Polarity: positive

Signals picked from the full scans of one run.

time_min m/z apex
1.01 560.439 3.3e5
1.01 594.505 3.1e5
1.01 577.442 3.0e5
1.01 575.105 1.7e5
1.02 591.495 2.0e7
1.02 571.471 8.5e6
1.02 563.503 2.7e6
1.02 589.480 2.6e6
1.02 589.517 8.4e5
1.02 592.536 5.2e5
1.02 591.257 4.6e5
1.02 560.474 3.1e5
1.02 559.292 1.9e5
1.02 597.600 1.6e5
1.06 611.052 1.3e5
1.06 609.569 1.1e5
1.07 647.380 1.9e5
1.07 639.682 1.9e5
1.07 605.006 1.2e5
1.09 617.452 2.8e5
1.11 629.354 2.4e5
1.11 625.728 1.6e5
1.11 619.564 1.3e5
1.12 611.386 1.5e5
1.12 634.357 1.3e5
1.12 610.330 1.2e5
1.13 611.500 1.9e5
1.13 647.489 1.7e5
1.13 649.584 1.6e5
1.13 613.589 1.3e5
1.13 648.380 8.8e4
1.14 611.323 1.6e5
1.14 643.492 1.3e5
1.15 603.688 1.4e5
1.15 634.417 1.4e5
1.15 600.439 1.1e5
1.16 617.455 2.9e5
1.16 627.714 1.2e5
1.16 647.517 1.2e5
1.16 610.300 1.1e5
1.19 640.533 1.2e5
1.22 652.466 3.2e5
1.22 699.514 2.6e5
1.25 667.490 1.2e6
1.25 673.582 1.0e6
1.25 669.556 3.4e5
1.25 652.599 3.2e5
1.25 682.455 2.9e5
1.25 658.611 2.4e5
1.25 663.315 2.1e5
1.25 653.282 1.9e5
1.26 663.570 3.7e5
1.26 685.616 2.3e5
1.26 671.609 2.1e5
1.27 663.391 5.7e5
1.27 657.506 4.7e5
1.27 664.381 3.8e5
1.27 698.607 2.6e5
1.28 678.478 3.2e6
1.28 661.538 1.8e6
1.28 690.540 1.1e6
1.28 664.529 4.9e5
1.28 671.529 3.7e5
1.28 661.451 3.5e5
1.28 669.482 3.3e5
1.28 679.309 2.8e5
1.28 653.473 2.8e5
1.28 673.625 1.8e5
1.28 669.446 1.8e5
1.28 653.603 1.6e5
1.30 655.381 4.2e6
1.30 680.479 1.6e6
1.30 657.384 5.9e5
1.30 697.522 4.8e5
1.30 679.514 1.8e5
1.31 699.407 2.9e6
1.31 666.617 1.6e6
1.31 690.566 1.4e6
1.31 659.522 6.5e5
1.31 663.513 5.2e5
1.31 668.493 4.3e5
1.31 675.599 2.2e5
1.31 651.533 1.9e5
1.32 697.477 1.9e6
1.32 662.542 7.2e5
1.32 698.510 6.4e5
1.32 684.611 5.7e5
1.32 695.569 3.0e5
1.32 658.511 2.7e5
1.32 679.543 2.3e5
1.33 685.434 5.9e7
1.33 683.434 1.5e6
1.33 688.444 1.2e6
1.33 663.378 6.9e5
1.33 672.624 5.0e5
1.33 676.551 4.8e5
1.33 688.520 1.8e5
1.33 696.499 1.5e5
1.34 679.481 1.3e6
1.34 678.508 2.8e5
1.34 687.200 2.2e5
1.34 673.539 2.1e5
1.38 710.515 7.4e5
1.39 715.584 9.8e5
1.41 748.583 5.1e6
1.41 737.578 1.8e6
1.41 711.538 1.3e6
1.41 741.600 6.1e5
1.41 733.516 3.3e5
1.43 703.413 3.5e6
1.43 717.592 3.0e6
1.43 700.410 1.4e6
1.43 713.567 4.7e5
1.43 711.493 3.2e5
1.44 722.508 3.4e6
1.44 716.590 3.8e5
1.44 739.521 3.0e5
1.45 709.512 1.5e6
1.45 715.543 1.4e6
1.45 705.480 6.4e5
1.46 702.546 1.6e6
1.46 744.436 1.5e6
1.46 733.593 1.2e6
1.46 728.517 1.0e6
1.46 720.501 5.0e5
1.46 711.574 5.0e5
1.46 712.644 4.7e5
1.46 731.663 3.8e5
1.47 721.592 3.6e7
1.47 748.619 6.8e6
1.47 732.607 3.5e6
1.47 745.500 1.5e6
1.47 708.579 8.4e5
1.47 707.496 8.0e5
1.47 742.536 7.8e5
1.47 712.527 7.6e5
1.47 744.492 3.6e5
1.47 709.449 3.5e5
1.47 723.558 3.4e5
1.49 732.551 2.4e6
1.49 727.460 1.5e6
1.49 739.580 8.6e5
1.49 740.674 5.0e5
1.49 738.659 4.3e5
1.49 722.550 4.2e5
1.49 705.131 3.9e5
1.50 719.576 1.4e7
1.50 728.557 1.8e6
1.50 745.074 3.6e5
1.50 724.401 2.5e5
1.51 726.511 5.2e6
1.51 714.540 3.3e6
1.51 742.449 2.6e6
1.51 741.485 2.3e6
1.51 724.522 6.9e5
1.51 729.596 5.2e5
1.52 741.560 2.8e6
1.52 704.413 9.9e5
1.52 701.523 9.8e5
1.52 743.615 9.1e5
1.52 736.484 8.5e5
1.52 713.451 6.5e5
1.52 717.558 6.0e5
1.52 738.540 5.3e5
1.52 737.449 4.0e5
1.56 797.301 5.0e6
1.56 795.604 2.3e6
1.56 771.566 1.3e6
1.56 765.482 1.3e6
1.56 797.529 1.0e6
1.57 790.688 2.3e6
1.57 795.725 1.7e6
1.57 793.633 1.7e6
1.57 778.537 1.1e6
1.58 759.636 5.1e6
1.58 772.652 1.2e6
1.58 775.638 8.6e5
1.58 755.616 6.7e5
1.59 798.665 1.9e6
1.59 763.694 1.1e6
1.59 769.708 7.6e5
1.60 791.343 1.8e6
1.60 754.535 1.1e6
1.60 794.637 9.5e5
1.62 767.532 1.0e6
1.62 786.639 9.2e5
1.63 780.550 1.5e7
1.63 777.619 5.7e6
1.63 787.458 2.5e6
1.63 774.595 1.7e6
1.63 774.632 1.2e6
1.63 765.570 1.2e6
1.63 794.600 1.1e6
1.63 778.583 7.9e5
1.64 769.591 4.8e6
1.64 795.649 3.5e6
1.64 770.564 2.3e6
1.64 796.522 2.0e6
1.64 791.693 1.2e6
1.64 751.552 1.2e6
1.64 798.304 1.1e6
1.64 797.739 9.9e5
1.64 754.573 9.5e5
1.64 789.462 6.9e5
1.65 773.660 3.7e6
1.65 773.526 3.4e6
1.65 785.650 2.7e6
1.65 766.530 2.7e6
1.65 772.618 1.8e6
1.65 765.435 1.2e6
1.65 750.588 7.7e5
1.65 757.592 6.8e5
1.66 764.571 2.2e6
1.66 768.705 1.6e6
1.66 754.592 1.1e6
1.66 799.599 8.0e5
1.66 758.473 7.1e5
1.67 762.692 2.4e6
1.67 764.430 1.3e6
1.67 769.498 1.1e6
1.67 792.346 6.4e5
1.67 798.542 5.9e5
1.69 760.638 2.3e6
1.69 796.734 2.2e6
1.69 766.690 1.6e6
1.69 794.498 1.2e6
1.69 750.627 9.5e5
1.72 826.698 1.1e7
1.72 825.767 3.5e6
1.72 816.514 6.2e5
1.72 830.681 5.4e5
1.72 814.572 4.4e5
1.73 846.667 2.0e6
1.73 808.736 1.7e6
1.73 832.694 1.1e6
1.73 831.610 5.2e5
1.73 803.599 4.5e5
1.75 817.710 3.5e6
1.75 821.622 2.9e6
1.75 817.595 1.2e6
1.75 815.575 4.3e5
1.76 838.694 1.8e6
1.76 845.622 1.1e6
1.76 846.279 9.6e5
1.76 835.717 5.0e5
1.76 812.719 4.5e5
1.76 839.786 4.0e5
1.76 807.608 4.0e5
1.77 824.645 2.0e6
1.77 836.612 1.2e6
1.77 803.559 9.2e5
1.77 805.559 9.2e5
1.78 841.666 3.5e6
1.78 801.615 8.7e5
1.78 834.708 4.1e5
1.78 831.565 3.5e5
1.79 836.768 2.7e6
1.79 810.748 1.0e6
1.79 809.470 7.5e5
1.79 802.595 5.7e5
1.79 833.489 5.5e5
1.79 842.596 4.7e5
1.79 848.372 3.1e5
1.81 845.659 3.6e6
1.81 823.641 2.8e6
1.81 840.657 2.5e6
1.81 831.688 1.4e6
1.81 832.579 1.3e6
1.81 839.611 6.3e5
1.81 838.556 3.1e5
1.82 841.720 4.0e6
1.82 833.623 1.2e6
1.82 833.744 1.1e6
1.82 806.722 8.3e5
1.82 804.704 7.8e5
1.82 821.527 4.4e5
1.83 838.653 1.3e6
1.83 837.769 1.3e6
1.83 804.646 4.8e5
1.83 837.597 4.1e5
1.83 844.543 3.4e5
1.84 835.670 3.8e6
1.84 818.672 8.7e5
1.84 811.756 4.5e5
1.84 833.659 4.3e5
1.84 805.634 4.1e5
1.85 826.772 9.8e5
1.85 843.606 6.6e5
1.85 803.393 3.6e5
1.90 878.640 1.5e6
1.92 884.682 1.5e6
1.92 867.595 1.1e6
1.94 866.809 1.1e6
1.95 899.706 2.3e6
1.95 853.636 1.4e6
1.96 887.791 2.1e6
1.96 880.693 1.0e6
1.97 883.671 3.1e6
1.97 866.584 2.0e6
1.97 889.808 8.0e5
1.98 853.803 2.2e6
1.98 864.715 1.6e6
2.01 861.657 5.9e6
2.01 856.701 1.7e6
2.01 880.826 1.7e6
2.02 882.667 3.1e6
2.02 861.734 1.6e6
2.07 941.679 1.1e6
2.09 925.763 5.3e5
2.13 912.720 4.8e5
2.13 941.627 3.4e5
2.13 926.591 3.2e5
2.13 913.267 2.8e5
2.14 939.717 7.6e5
2.15 903.564 4.0e5
2.16 909.438 3.1e5
2.26 972.675 2.4e5
2.26 960.401 7.6e4
2.27 993.655 6.4e4
2.28 962.558 1.7e5
2.28 967.794 7.4e4
2.29 961.790 1.7e5
2.29 959.556 6.6e4
2.32 997.675 9.6e4
2.32 968.637 6.3e4
2.33 965.911 7.1e4
2.33 980.596 7.1e4
2.35 964.759 1.5e5
2.42 1045.684 3.1e4
2.42 1029.354 2.6e4
2.42 1031.578 1.7e4
2.44 1011.654 5.9e4
2.44 1021.748 3.7e4
2.44 1002.511 2.5e4
2.45 1019.727 4.3e4
2.45 1014.739 3.9e4
2.45 1011.706 2.8e4
2.45 1008.652 2.4e4
2.46 1040.753 5.0e4
2.46 1013.884 3.1e4
2.46 1015.127 3.1e4
2.46 1006.432 2.4e4
2.47 1033.990 2.9e4
2.47 1012.246 2.5e4
2.47 1018.930 2.0e4
2.48 1034.803 4.6e4
2.48 1003.727 4.4e4
2.48 1046.873 3.4e4
2.48 1024.240 1.9e4
2.48 1040.544 1.9e4
2.50 1037.881 4.1e4
2.50 1018.044 2.6e4
2.50 1048.890 2.2e4
2.51 1025.779 6.2e4
2.51 1040.124 3.9e4
2.51 1020.603 3.7e4
2.51 1027.180 3.3e4
2.51 1027.751 2.8e4
2.51 1040.913 2.4e4
2.51 1022.667 2.4e4
2.52 1006.570 7.3e4
2.52 1021.100 1.8e4
2.57 1074.338 2.4e4
2.58 1057.989 2.3e4
2.59 1051.722 7.5e4
2.59 1062.618 2.7e4
2.59 1061.987 1.9e4
2.59 1060.251 1.8e4
2.60 1067.335 1.9e4
2.62 1066.173 1.9e4
2.63 1055.810 3.4e4
2.64 1077.853 3.5e4
2.64 1068.778 2.2e4
2.65 1096.792 3.2e4
2.65 1068.587 2.8e4
2.65 1076.300 1.9e4
2.65 1069.954 1.8e4
2.66 1091.623 1.9e4
2.68 1071.343 3.2e4
2.68 1081.341 2.9e4
2.68 1051.163 2.8e4
2.68 1092.338 2.3e4
2.68 1084.982 2.0e4
2.69 1065.907 3.4e4
2.74 1147.333 8.0e4
2.76 1129.810 1.8e5
2.77 1113.821 7.2e4
2.78 1146.814 6.4e4
2.80 1100.323 3.9e4
2.81 1101.331 4.6e4
2.81 1105.313 3.3e4
2.81 1120.730 2.5e4
2.82 1128.976 8.2e4
2.83 1130.310 2.1e5
2.83 1127.658 2.6e4
2.83 1139.209 2.1e4
2.83 1148.209 1.7e4
2.84 1104.067 2.0e4
2.85 1149.625 2.3e4
2.93 1175.799 5.9e4
2.93 1199.952 3.9e4
2.94 1161.910 7.5e4
2.94 1194.429 5.7e4
2.94 1197.624 2.4e4
2.96 1180.047 2.9e4
2.98 1150.356 1.6e5
2.98 1188.304 4.0e4
2.99 1160.539 2.5e4
2.99 1163.544 2.3e4
3.01 1150.884 1.2e5
3.02 1150.842 1.4e5
